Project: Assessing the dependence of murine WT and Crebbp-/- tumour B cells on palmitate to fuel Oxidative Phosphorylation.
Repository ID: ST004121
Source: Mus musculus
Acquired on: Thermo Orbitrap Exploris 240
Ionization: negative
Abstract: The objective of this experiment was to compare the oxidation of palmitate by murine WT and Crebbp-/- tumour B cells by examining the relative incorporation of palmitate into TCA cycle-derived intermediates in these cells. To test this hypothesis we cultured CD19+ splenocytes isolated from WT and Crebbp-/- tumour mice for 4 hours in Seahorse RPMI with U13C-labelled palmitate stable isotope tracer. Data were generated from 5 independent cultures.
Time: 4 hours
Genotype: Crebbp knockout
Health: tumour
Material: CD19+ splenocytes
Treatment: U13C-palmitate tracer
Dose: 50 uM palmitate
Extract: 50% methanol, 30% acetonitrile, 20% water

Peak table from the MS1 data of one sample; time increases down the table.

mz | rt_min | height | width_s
715.753 | 14.94 | 8.4e4 | 6
644.785 | 14.94 | 8.2e4 | 8
662.771 | 14.94 | 8.0e4 | 7
694.757 | 14.94 | 7.2e4 | 6
429.847 | 14.94 | 6.4e4 | 7
674.778 | 14.94 | 6.3e4 | 7
485.838 | 14.94 | 6.0e4 | 7
788.734 | 14.94 | 5.7e4 | 7
680.768 | 14.94 | 5.4e4 | 7
417.862 | 14.94 | 5.3e4 | 5
810.732 | 14.94 | 5.0e4 | 5
505.834 | 14.95 | 8.0e4 | 7
591.803 | 14.95 | 6.6e4 | 8
773.402 | 14.95 | 5.1e4 | 7
717.763 | 14.95 | 4.3e4 | 6
726.748 | 14.95 | 4.1e4 | 7
611.799 | 14.97 | 7.1e4 | 6
602.307 | 14.97 | 6.7e4 | 6
91.022 | 14.99 | 5.6e5 | 21
795.416 | 14.99 | 7.0e4 | 4
96.988 | 15.00 | 6.6e5 | 4
217.066 | 15.00 | 5.0e4 | 30
838.725 | 15.02 | 8.8e4 | 6
134.986 | 15.02 | 5.7e4 | 31
94.030 | 15.02 | 4.9e4 | 23
817.732 | 15.03 | 1.0e5 | 7
676.111 | 15.03 | 9.9e4 | 6
114.020 | 15.03 | 8.1e4 | 166
100.004 | 15.03 | 6.3e4 | 5
719.096 | 15.05 | 2.3e5 | 7
803.069 | 15.05 | 1.4e5 | 5
290.029 | 15.05 | 8.6e4 | 7
74.991 | 15.05 | 8.6e4 | 6
836.749 | 15.05 | 7.7e4 | 5
697.107 | 15.05 | 5.6e4 | 8
91.022 | 15.06 | 5.6e5 | 17
228.923 | 15.06 | 5.2e5 | 15
188.933 | 15.06 | 2.0e5 | 8
732.760 | 15.06 | 8.0e4 | 7
87.020 | 15.06 | 7.5e4 | 5
